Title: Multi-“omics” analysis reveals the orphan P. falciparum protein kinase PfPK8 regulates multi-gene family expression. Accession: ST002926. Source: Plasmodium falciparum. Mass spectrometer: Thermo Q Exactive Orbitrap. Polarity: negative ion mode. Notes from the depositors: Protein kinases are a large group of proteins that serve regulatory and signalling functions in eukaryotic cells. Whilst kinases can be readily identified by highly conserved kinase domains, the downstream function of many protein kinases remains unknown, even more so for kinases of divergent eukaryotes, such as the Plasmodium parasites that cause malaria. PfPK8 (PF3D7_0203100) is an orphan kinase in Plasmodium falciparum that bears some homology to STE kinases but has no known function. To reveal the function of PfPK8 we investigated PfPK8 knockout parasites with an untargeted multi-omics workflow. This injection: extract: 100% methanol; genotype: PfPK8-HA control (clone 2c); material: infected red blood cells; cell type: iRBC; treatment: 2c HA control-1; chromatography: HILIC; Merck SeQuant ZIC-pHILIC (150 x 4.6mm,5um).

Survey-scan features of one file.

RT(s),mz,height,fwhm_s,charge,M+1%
757,146.867,7.6e4,20,-,-
758,144.870,8.8e4,17,-,-
758,445.700,7.9e4,12,-,-
758,205.075,7.8e4,24,-,-
758,388.020,7.3e4,10,-,-
758,366.038,6.3e4,8,-,-
758,273.101,5.6e4,27,-,-
758,743.545,5.4e4,7,-,-
758,494.190,1.9e5,14,-,-
758,96.922,1.6e5,37,-,-
758,132.887,8.9e4,18,-,-
759,181.039,8.5e4,10,-,-
761,96.962,5.0e5,10,-,-
761,165.041,3.9e5,17,-,-
761,98.959,2.1e5,13,-,-
761,786.529,7.1e4,15,-,-
761,321.009,7.0e4,10,-,-
761,193.979,6.8e4,12,-,-
761,358.126,6.3e4,13,-,-
761,379.008,6.1e4,12,-,-
761,197.033,5.7e4,6,-,-
762,161.057,3.1e5,17,-,-
762,789.549,1.0e5,66,-,-
763,320.092,3.2e5,14,-,-
763,150.033,2.8e5,12,-,-
763,207.979,1.3e5,12,1,13
763,152.030,1.3e5,9,-,-
763,357.026,1.0e5,13,-,-
763,291.210,8.5e4,7,-,-
763,144.970,5.8e4,8,-,-
764,160.842,3.0e5,6,-,-
764,162.838,2.0e5,6,-,-
764,140.976,1.3e5,13,-,-
764,193.816,1.0e5,9,-,-
764,368.077,5.3e4,12,-,-
765,201.088,3.9e5,14,-,-
765,112.972,2.1e5,8,-,-
765,136.863,2.0e5,51,-,-
765,528.237,1.8e5,14,2,67
765,142.973,1.2e5,15,-,-
765,100.971,9.5e4,13,-,-
765,142.051,7.5e4,63,-,-
765,87.972,5.7e4,9,-,-
765,459.119,5.3e4,8,-,-
766,374.132,1.9e5,11,-,-
766,195.976,1.1e5,16,-,-
766,248.033,8.5e4,12,-,-
766,651.143,7.1e4,14,-,-
766,87.009,6.6e4,24,-,-
766,267.073,5.6e4,14,-,-
767,145.051,2.0e5,59,-,-
767,242.140,1.1e5,165,-,-
767,237.062,8.0e4,13,-,-
767,171.007,7.2e4,5,-,-
767,361.092,7.0e4,12,-,-
767,115.059,7.0e4,10,-,-
768,248.054,4.4e5,43,1,15
768,377.114,1.3e5,12,-,-
768,281.127,9.8e4,14,-,-
768,197.973,6.1e4,9,-,-
768,700.077,6.1e4,13,-,-
769,96.963,4.7e5,12,-,-
769,96.978,2.4e5,12,-,-
770,347.103,1.9e5,14,1,12
770,110.899,1.8e5,40,-,-
770,196.065,1.6e5,45,-,-
770,383.074,1.4e5,11,-,-
770,187.109,1.1e5,9,-,-
771,158.082,1.4e5,51,-,-
771,295.984,1.2e5,12,-,-
771,146.046,1.1e5,16,-,-
771,742.543,1.1e5,127,-,-
771,96.981,1.0e5,10,-,-
771,473.200,9.4e4,17,-,-
771,273.989,8.9e4,4,-,-
771,157.051,7.7e4,12,-,-
771,313.955,7.6e4,8,-,-
771,275.986,6.6e4,8,-,-
771,130.957,6.1e4,9,-,-
771,162.982,5.7e4,11,-,-
771,350.103,5.2e4,6,-,-
772,195.811,4.0e5,10,-,-
772,254.000,1.8e5,12,-,-
772,159.066,1.8e5,23,-,-
772,263.071,1.6e5,12,1,18
772,98.960,1.5e5,5,-,-
772,698.079,1.4e5,24,-,-
772,158.046,1.4e5,11,-,-
772,243.135,1.2e5,12,-,-
772,449.113,1.2e5,11,-,-
772,172.831,1.1e5,17,-,-
772,408.203,1.0e5,12,-,-
772,507.082,9.5e4,19,-,-
772,255.996,9.5e4,10,-,-
772,154.062,9.5e4,14,-,-
772,529.191,9.1e4,10,-,-
772,331.150,7.8e4,8,-,-
772,262.141,7.5e4,21,-,-
772,297.981,7.1e4,10,-,-
772,311.958,7.1e4,10,-,-
772,475.306,6.7e4,10,-,-
772,273.121,5.8e4,6,-,-
773,231.099,4.0e5,36,-,-
773,134.895,3.5e5,53,-,-
773,129.056,2.7e5,162,-,-
773,650.140,2.2e5,13,-,-
773,202.084,2.2e5,10,-,-
773,277.132,2.0e5,44,-,-
773,332.110,1.9e5,13,-,-
773,170.833,1.7e5,22,-,-
773,221.082,1.6e5,266,-,-
773,131.046,1.3e5,19,-,-
773,431.153,1.1e5,15,-,-
773,293.128,1.0e5,45,-,-
773,279.130,8.8e4,7,-,-
773,399.096,8.1e4,7,-,-
773,135.030,8.0e4,6,-,-
773,278.164,7.9e4,10,-,-
773,257.078,7.7e4,12,-,-
773,436.229,7.4e4,7,-,-
773,330.077,6.8e4,11,-,-
773,404.015,6.6e4,12,-,-
773,720.061,6.5e4,7,-,-
773,154.928,6.1e4,4,-,-
773,292.144,5.8e4,8,-,-
773,167.837,5.8e4,9,-,-
773,171.066,5.6e4,7,-,-
773,118.051,5.6e4,7,-,-
773,234.015,5.5e4,8,-,-
773,139.040,5.4e4,9,-,-
773,451.111,5.4e4,6,-,-
774,290.089,3.9e5,11,1,16
774,372.224,2.9e5,15,-,-
774,144.067,2.3e5,18,-,-
774,405.228,2.2e5,50,-,-
774,245.114,2.2e5,12,-,-
774,370.235,2.0e5,55,1,21
774,231.062,1.6e5,12,-,-
774,597.387,1.4e5,13,1,52
774,136.892,1.3e5,32,-,-
774,373.208,1.2e5,11,-,-
774,187.061,9.8e4,13,-,-
774,188.057,9.8e4,33,-,-
774,652.139,8.4e4,17,1,26
774,294.180,7.2e4,8,-,-
774,302.100,7.1e4,10,-,-
774,169.834,6.9e4,10,-,-
774,441.081,6.4e4,8,-,-
774,174.828,5.7e4,5,-,-
774,941.644,5.5e4,10,-,-
774,406.210,5.3e4,9,-,-
774,457.056,5.2e4,7,-,-
774,278.116,5.2e4,6,-,-
775,423.208,1.5e5,51,-,-
775,383.123,1.4e5,13,-,-
775,168.836,1.1e5,11,-,-
775,218.067,1.0e5,11,-,-
775,224.056,8.3e4,9,-,-
775,215.093,5.3e4,15,-,-
775,262.076,5.1e4,13,-,-
776,434.095,7.2e4,9,-,-
776,407.224,7.2e4,16,-,-
776,729.468,5.8e4,10,-,-
776,419.087,5.6e4,9,-,-
776,101.024,5.5e4,42,-,-
777,162.839,1.1e5,8,-,-
777,303.084,8.8e4,11,-,-
777,143.035,7.5e4,38,-,-
777,378.097,5.6e4,13,-,-
778,238.025,3.5e5,12,-,-
778,171.103,1.3e5,177,-,-
778,491.308,9.0e4,15,-,-
779,112.999,2.2e5,5,-,-
779,191.068,1.7e5,19,-,-
779,240.022,1.3e5,13,-,-
779,233.031,1.1e5,11,-,-
779,180.050,8.3e4,10,-,-
779,130.051,7.6e4,61,-,-
779,474.257,5.6e4,13,-,-
780,112.996,4.0e5,3,-,-
781,113.001,7.7e4,6,-,-
781,239.029,5.4e4,10,-,-
781,412.148,5.4e4,9,-,-
781,257.239,5.1e4,9,-,-
781,143.072,7.3e4,72,-,-
781,185.082,6.6e4,59,-,-
781,193.051,5.5e4,38,-,-
783,202.049,3.3e5,8,1,13
783,391.154,8.3e4,8,-,-
783,218.023,7.9e4,9,-,-
783,286.058,6.6e4,11,-,-
783,319.080,6.3e4,13,-,-
783,362.121,5.5e4,17,-,-
783,213.186,5.2e4,70,-,-
784,284.268,1.9e5,358,-,-
784,131.035,8.1e4,72,-,-
784,157.087,6.8e4,35,-,-
784,269.249,5.8e4,56,-,-
784,242.041,6.7e4,8,-,-
784,167.058,5.3e4,31,-,-
